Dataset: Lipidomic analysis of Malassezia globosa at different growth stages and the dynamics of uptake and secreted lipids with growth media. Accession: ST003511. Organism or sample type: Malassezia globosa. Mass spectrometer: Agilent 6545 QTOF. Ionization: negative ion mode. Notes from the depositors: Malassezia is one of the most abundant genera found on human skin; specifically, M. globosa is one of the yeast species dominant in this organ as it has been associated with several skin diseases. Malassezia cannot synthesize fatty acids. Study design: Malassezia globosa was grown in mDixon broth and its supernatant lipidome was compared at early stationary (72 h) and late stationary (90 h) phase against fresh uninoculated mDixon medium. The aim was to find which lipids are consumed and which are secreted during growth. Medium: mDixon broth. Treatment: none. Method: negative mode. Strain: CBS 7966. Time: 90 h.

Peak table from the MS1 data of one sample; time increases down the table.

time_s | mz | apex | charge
1309 | 163.004 | 1.0e3 | -
1310 | 190.019 | 1.4e3 | -
1311 | 543.319 | 1.3e3 | -
1311 | 257.937 | 1.1e3 | -
1312 | 561.326 | 1.2e3 | -
1312 | 559.312 | 9.3e2 | -
1313 | 817.732 | 8.9e2 | 1
1314 | 235.023 | 9.5e2 | -
1314 | 175.873 | 8.9e2 | -
1315 | 112.006 | 1.4e3 | -
1315 | 501.307 | 1.2e3 | -
1315 | 219.028 | 9.8e2 | -
1315 | 573.308 | 8.8e2 | -
1316 | 207.010 | 1.1e3 | -
1316 | 216.016 | 1.0e3 | -
1316 | 104.001 | 1.1e3 | -
1317 | 157.010 | 9.7e2 | -
1317 | 160.009 | 8.6e2 | -
1317 | 297.154 | 9.5e2 | -
1318 | 824.632 | 8.8e2 | -
1318 | 825.630 | 1.3e3 | -
1318 | 462.314 | 1.2e3 | -
1318 | 491.319 | 8.9e2 | -
1319 | 982.990 | 1.2e3 | -
1319 | 170.833 | 9.8e2 | -
1319 | 501.309 | 9.2e2 | 1
1319 | 156.014 | 1.6e3 | -
1320 | 559.312 | 8.7e2 | -
1322 | 414.327 | 1.0e3 | -
1322 | 415.308 | 1.7e3 | -
1322 | 232.013 | 1.6e3 | -
1322 | 272.985 | 1.0e3 | -
1322 | 104.021 | 9.9e2 | -
1323 | 461.330 | 1.9e3 | 1
1323 | 412.312 | 1.2e3 | -
1323 | 240.060 | 1.1e3 | -
1323 | 313.219 | 1.9e3 | -
1323 | 261.004 | 1.5e3 | -
1323 | 274.060 | 1.5e3 | -
1323 | 371.067 | 1.3e3 | -
1323 | 444.322 | 1.2e3 | -
1323 | 201.056 | 1.1e3 | -
1323 | 713.623 | 1.1e3 | -
1323 | 448.316 | 9.6e2 | -
1323 | 453.290 | 1.8e3 | -
1323 | 275.056 | 1.7e3 | -
1323 | 149.009 | 1.3e3 | -
1323 | 114.006 | 1.2e3 | -
1323 | 224.029 | 1.2e3 | -
1323 | 1455.335 | 9.9e2 | -
1323 | 844.750 | 9.1e2 | -
1324 | 290.055 | 1.8e3 | -
1324 | 415.322 | 1.7e3 | -
1324 | 247.062 | 9.9e2 | -
1324 | 202.002 | 9.5e2 | -
1324 | 1527.356 | 1.6e3 | 1
1324 | 446.321 | 1.6e3 | -
1324 | 607.461 | 1.2e3 | 1
1324 | 403.269 | 1.1e3 | -
1324 | 128.001 | 1.1e3 | -
1324 | 528.452 | 9.5e2 | -
1324 | 255.234 | 9.5e2 | -
1324 | 369.302 | 8.9e2 | -
1324 | 529.464 | 1.6e3 | 1
1324 | 260.008 | 1.3e3 | -
1324 | 813.601 | 1.2e3 | -
1324 | 200.060 | 1.1e3 | -
1324 | 177.001 | 9.6e2 | -
1325 | 115.001 | 1.7e3 | -
1325 | 500.366 | 1.3e3 | -
1325 | 191.001 | 1.6e3 | -
1325 | 399.311 | 1.5e3 | -
1325 | 157.013 | 1.5e3 | -
1325 | 545.351 | 1.0e3 | -
1325 | 265.052 | 9.7e2 | -
1325 | 1454.336 | 8.9e2 | -
1325 | 473.335 | 8.5e2 | -
1325 | 843.748 | 1.6e3 | -
1325 | 461.331 | 1.4e3 | -
1325 | 299.203 | 8.9e2 | -
1325 | 202.999 | 8.8e2 | -
1326 | 431.301 | 1.2e3 | -
1326 | 713.576 | 8.4e2 | -
1326 | 203.016 | 1.4e3 | -
1326 | 414.311 | 1.3e3 | -
1326 | 542.320 | 1.3e3 | -
1326 | 460.335 | 1.0e3 | -
1326 | 419.323 | 1.0e3 | -
1326 | 149.007 | 9.2e2 | -
1326 | 413.310 | 1.9e3 | -
1326 | 418.326 | 1.7e3 | -
1327 | 487.363 | 1.7e3 | -
1328 | 769.623 | 1.1e3 | -
1328 | 163.003 | 8.8e2 | -
1328 | 415.311 | 1.9e3 | -
1328 | 205.053 | 1.3e3 | -
1328 | 144.052 | 1.1e3 | -
1328 | 246.065 | 9.2e2 | -
1328 | 305.048 | 8.6e2 | -
1328 | 544.321 | 9.2e2 | 1
